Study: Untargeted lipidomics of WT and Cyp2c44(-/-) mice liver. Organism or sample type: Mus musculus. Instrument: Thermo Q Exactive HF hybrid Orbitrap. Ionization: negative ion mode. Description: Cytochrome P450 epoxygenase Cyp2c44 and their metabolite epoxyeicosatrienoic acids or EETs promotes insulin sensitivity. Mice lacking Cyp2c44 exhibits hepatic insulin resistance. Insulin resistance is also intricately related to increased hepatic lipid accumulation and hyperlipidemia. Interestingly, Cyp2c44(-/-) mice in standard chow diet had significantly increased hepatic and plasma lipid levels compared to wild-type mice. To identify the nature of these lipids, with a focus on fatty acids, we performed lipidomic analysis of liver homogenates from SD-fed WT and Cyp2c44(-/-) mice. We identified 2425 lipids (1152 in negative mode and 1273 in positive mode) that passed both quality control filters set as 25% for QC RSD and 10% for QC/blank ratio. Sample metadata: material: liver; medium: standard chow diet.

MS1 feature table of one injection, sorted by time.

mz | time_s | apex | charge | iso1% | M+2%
691.6977 | 582 | 2.9e5 | 1 | 54 | -
803.5661 | 582 | 1.4e5 | - | - | -
767.5444 | 582 | 1.3e5 | 1 | 40 | -
1302.9643 | 582 | 1.2e5 | - | - | -
725.9971 | 583 | 4.0e5 | - | - | -
313.0794 | 583 | 2.8e5 | - | - | -
887.8834 | 583 | 2.0e5 | 1 | 54 | -
1189.3670 | 583 | 1.3e5 | 2 | 84 | -
722.6678 | 584 | 1.1e6 | 1 | 48 | -
1399.9671 | 584 | 9.6e5 | 1 | 89 | -
889.8585 | 584 | 3.2e5 | 1 | 68 | -
1504.0236 | 584 | 3.0e5 | 1 | 98 | 40
841.8399 | 584 | 1.5e5 | 1 | 67 | -
1373.9494 | 584 | 1.3e5 | - | - | -
973.9560 | 584 | 1.2e5 | 1 | 61 | -
363.2501 | 584 | 1.2e5 | - | - | -
705.7132 | 584 | 1.1e5 | 1 | 51 | -
857.8714 | 585 | 2.8e5 | 1 | 56 | -
943.9458 | 585 | 2.5e5 | 1 | 69 | 25
955.9450 | 585 | 1.8e5 | 1 | 65 | -
941.9301 | 585 | 1.5e5 | 1 | 70 | -
724.6820 | 587 | 5.1e5 | 1 | 47 | -
762.5087 | 587 | 3.6e5 | 1 | 52 | -
1467.0184 | 587 | 3.0e5 | 1 | 50 | 16
1441.0023 | 587 | 2.5e5 | 1 | 49 | -
619.6401 | 587 | 2.5e5 | 1 | 44 | -
790.5408 | 587 | 2.4e5 | 1 | 51 | -
1413.9824 | 587 | 2.0e5 | 1 | 91 | 42
850.5625 | 587 | 1.8e5 | 1 | 53 | -
820.7423 | 587 | 1.6e5 | - | - | -
826.5613 | 587 | 1.4e5 | 1 | 51 | -
958.9670 | 587 | 1.3e5 | - | - | -
1013.9907 | 587 | 1.2e5 | 1 | 76 | -
846.7573 | 587 | 1.2e5 | 1 | 64 | -
915.9141 | 588 | 3.3e5 | 1 | 62 | -
633.6558 | 588 | 2.1e5 | - | - | -
974.8192 | 588 | 1.0e5 | - | - | -
1429.0014 | 589 | 1.0e6 | 1 | 47 | 15
726.5025 | 589 | 2.7e5 | 2 | 91 | -
739.5108 | 589 | 1.5e5 | 2 | 80 | -
1401.9820 | 591 | 5.2e5 | 1 | 89 | -
713.4954 | 591 | 4.0e5 | 2 | 86 | -
885.9022 | 591 | 3.8e5 | 1 | 66 | 24
947.7360 | 591 | 2.0e5 | 1 | 67 | -
1165.8679 | 591 | 1.6e5 | 1 | 30 | -
1164.8636 | 591 | 1.1e5 | - | - | -
973.7520 | 591 | 1.1e5 | - | - | -
405.3017 | 593 | 2.2e5 | 1 | 30 | -
1002.8511 | 595 | 6.1e5 | 1 | 70 | 25
1403.9960 | 595 | 4.6e5 | 1 | 89 | 42
661.6873 | 595 | 1.9e5 | 1 | 54 | -
957.9613 | 595 | 1.6e5 | - | - | -
976.8350 | 596 | 3.1e5 | 1 | 72 | 28
701.4951 | 596 | 1.9e5 | 2 | 90 | -
899.7363 | 598 | 1.1e5 | 1 | 66 | -
949.7519 | 599 | 2.2e5 | 1 | 65 | -
1095.9067 | 599 | 1.7e5 | 1 | 68 | -
990.8510 | 600 | 2.4e5 | 1 | 65 | -
1069.8910 | 600 | 1.6e5 | 1 | 72 | -
927.9494 | 600 | 1.2e5 | 1 | 64 | 28
928.8356 | 601 | 4.5e5 | 1 | 67 | 25
902.8200 | 601 | 3.4e5 | 1 | 65 | -
954.8508 | 601 | 2.2e5 | 1 | 70 | 26
703.7345 | 601 | 1.7e5 | - | - | -
675.7027 | 601 | 1.5e5 | 1 | 46 | -
1004.8665 | 602 | 3.6e5 | 1 | 73 | 27
876.8044 | 602 | 1.2e5 | 1 | 64 | -
878.8193 | 603 | 1.1e5 | 1 | 60 | -
901.7520 | 605 | 2.6e5 | 1 | 64 | -
956.8665 | 607 | 5.4e5 | 1 | 67 | -
1097.9223 | 607 | 1.8e5 | 1 | 73 | 28
904.8357 | 608 | 1.1e6 | 1 | 64 | 24
703.7345 | 608 | 1.9e5 | 1 | 46 | -
717.7500 | 608 | 1.5e5 | 1 | 59 | -
1111.9381 | 608 | 1.2e5 | 1 | 58 | -
929.7833 | 610 | 1.2e5 | 1 | 75 | -
944.8666 | 610 | 1.1e5 | 1 | 70 | -
903.7677 | 611 | 2.4e5 | 1 | 63 | 20
918.8513 | 611 | 2.3e5 | 1 | 72 | 23
958.8822 | 613 | 5.0e5 | 1 | 65 | -
1486.1675 | 613 | 1.1e5 | 1 | 110 | 65
932.8670 | 615 | 1.1e6 | 1 | 63 | 24
745.7818 | 615 | 1.5e5 | 1 | 57 | -
759.7972 | 615 | 1.2e5 | 1 | 50 | -
1554.2300 | 619 | 1.2e5 | 1 | 116 | 67
960.8979 | 620 | 2.4e5 | 1 | 64 | 30
787.8288 | 621 | 1.8e5 | 1 | 62 | 19
801.8446 | 621 | 1.1e5 | 1 | 63 | 19
829.8760 | 628 | 1.3e5 | 1 | 67 | -
802.5623 | 633 | 6.6e5 | - | - | -
214.9695 | 633 | 2.7e5 | - | - | -
851.5655 | 633 | 2.1e5 | - | - | -
826.5623 | 634 | 3.7e5 | 1 | 50 | -
871.9229 | 634 | 1.2e5 | 1 | 69 | 24
850.5622 | 637 | 4.1e5 | - | - | -
738.5096 | 643 | 1.9e5 | - | - | -
831.5969 | 643 | 1.4e5 | - | - | -
803.5656 | 645 | 3.2e5 | - | - | -
828.5762 | 645 | 1.8e5 | - | - | -
852.5739 | 645 | 1.3e5 | - | - | -
789.5276 | 645 | 1.1e5 | - | - | -
788.5241 | 651 | 2.2e5 | - | - | -
765.5278 | 656 | 1.1e5 | - | - | -
763.5130 | 658 | 3.7e5 | - | - | -
767.5442 | 659 | 2.2e5 | 1 | 37 | 12
742.5409 | 659 | 1.4e5 | - | - | -
885.5518 | 660 | 5.0e5 | - | - | -
854.5934 | 660 | 2.0e5 | 1 | 53 | -
762.5096 | 661 | 7.5e5 | - | - | -
764.5229 | 661 | 2.6e5 | - | - | -
790.5407 | 663 | 4.7e5 | 1 | 50 | 19
766.5408 | 663 | 4.4e5 | - | - | -
804.5770 | 663 | 4.1e5 | 1 | 46 | -
830.5935 | 663 | 2.8e5 | - | - | -
878.5935 | 663 | 1.6e5 | 1 | 54 | -
714.5094 | 663 | 1.3e5 | 1 | 42 | -
886.5557 | 664 | 2.6e5 | 1 | 45 | -
201.8026 | 709 | 1.5e5 | - | - | -
299.1874 | 712 | 1.1e5 | - | - | -
283.1922 | 717 | 2.6e5 | - | - | -
231.9321 | 721 | 5.4e5 | - | - | -
245.1035 | 721 | 2.5e5 | 1 | 14 | -
275.1142 | 721 | 1.3e5 | - | - | -
243.0878 | 721 | 1.1e5 | - | - | -
259.0827 | 721 | 1.1e5 | - | - | -
273.0986 | 722 | 2.8e5 | 1 | 17 | -
255.0881 | 722 | 1.1e5 | - | - | -
248.9747 | 726 | 1.9e5 | 1 | 16 | -
259.1191 | 727 | 2.9e5 | - | - | -
306.9203 | 730 | 2.4e5 | - | - | -
374.9076 | 730 | 1.8e5 | - | - | -
238.9323 | 730 | 1.7e5 | - | - | -
442.8950 | 730 | 1.7e5 | - | - | -
510.8822 | 730 | 1.4e5 | - | - | -
578.8694 | 730 | 1.1e5 | - | - | -
526.8561 | 730 | 1.1e5 | - | - | -
876.8232 | 731 | 1.4e5 | - | - | -
452.9238 | 732 | 1.1e6 | 1 | 9 | -
520.9111 | 732 | 8.2e5 | 1 | 9 | -
332.9230 | 732 | 7.7e5 | - | - | -
400.9102 | 732 | 7.3e5 | - | - | -
468.8974 | 732 | 7.0e5 | - | - | -
536.8852 | 732 | 5.7e5 | - | - | -
588.8983 | 732 | 5.5e5 | 1 | 13 | -
604.8723 | 732 | 4.6e5 | - | - | -
264.9349 | 732 | 4.6e5 | - | - | -
656.8859 | 732 | 3.8e5 | - | - | -
672.8601 | 732 | 3.5e5 | - | - | -
740.8481 | 732 | 2.8e5 | - | - | -
724.8739 | 732 | 2.5e5 | - | - | -
808.8356 | 732 | 2.1e5 | - | - | -
484.8716 | 732 | 1.9e5 | - | - | -
552.8593 | 732 | 1.8e5 | - | - | -
416.8843 | 732 | 1.7e5 | 3 | 80 | -
620.8461 | 732 | 1.6e5 | - | - | -
688.8340 | 732 | 1.6e5 | - | - | -
792.8615 | 732 | 1.5e5 | - | - | -
756.8220 | 732 | 1.2e5 | - | - | -
348.8969 | 732 | 1.2e5 | - | - | -
824.8100 | 732 | 1.1e5 | - | - | -
345.1566 | 734 | 2.5e5 | 1 | 17 | -
419.1937 | 734 | 2.3e5 | 1 | 22 | -
331.1410 | 734 | 2.2e5 | 1 | 15 | -
361.1518 | 734 | 2.1e5 | 1 | 16 | -
303.1097 | 734 | 1.9e5 | - | - | -
387.2037 | 734 | 1.8e5 | 1 | 21 | -
389.1831 | 734 | 1.8e5 | 1 | 20 | -
315.1462 | 734 | 1.7e5 | - | - | -
433.2091 | 734 | 1.6e5 | 1 | 23 | -
461.2406 | 734 | 1.6e5 | 1 | 26 | -
417.1780 | 734 | 1.5e5 | - | - | -
299.1147 | 734 | 1.5e5 | - | - | -
283.1195 | 734 | 1.4e5 | - | - | -
347.1360 | 734 | 1.4e5 | - | - | -
447.2248 | 734 | 1.4e5 | - | - | -
373.1516 | 734 | 1.3e5 | - | - | -
377.2738 | 734 | 1.3e5 | - | - | -
391.1628 | 734 | 1.3e5 | - | - | -
459.2247 | 734 | 1.2e5 | - | - | -
357.1568 | 734 | 1.2e5 | - | - | -
275.1506 | 734 | 1.2e5 | - | - | -
343.1409 | 734 | 1.2e5 | - | - | -
489.2715 | 734 | 1.2e5 | - | - | -
347.1723 | 734 | 1.2e5 | - | - | -
445.2090 | 734 | 1.2e5 | - | - | -
433.2454 | 734 | 1.1e5 | - | - | -
435.1885 | 734 | 1.1e5 | - | - | -
505.2667 | 734 | 1.1e5 | - | - | -
419.2299 | 734 | 1.1e5 | - | - | -
533.2614 | 734 | 1.1e5 | - | - | -
521.2615 | 734 | 1.1e5 | - | - | -
317.1252 | 735 | 3.4e5 | 1 | 15 | -
375.1673 | 735 | 2.4e5 | 1 | 19 | -
329.1618 | 735 | 2.1e5 | 1 | 19 | -
359.1724 | 735 | 1.8e5 | - | - | -
477.2353 | 735 | 1.7e5 | 1 | 25 | -
301.1304 | 735 | 1.6e5 | - | - | -
431.2296 | 735 | 1.5e5 | - | - | -
431.1932 | 735 | 1.5e5 | - | - | -
375.2036 | 735 | 1.4e5 | - | - | -
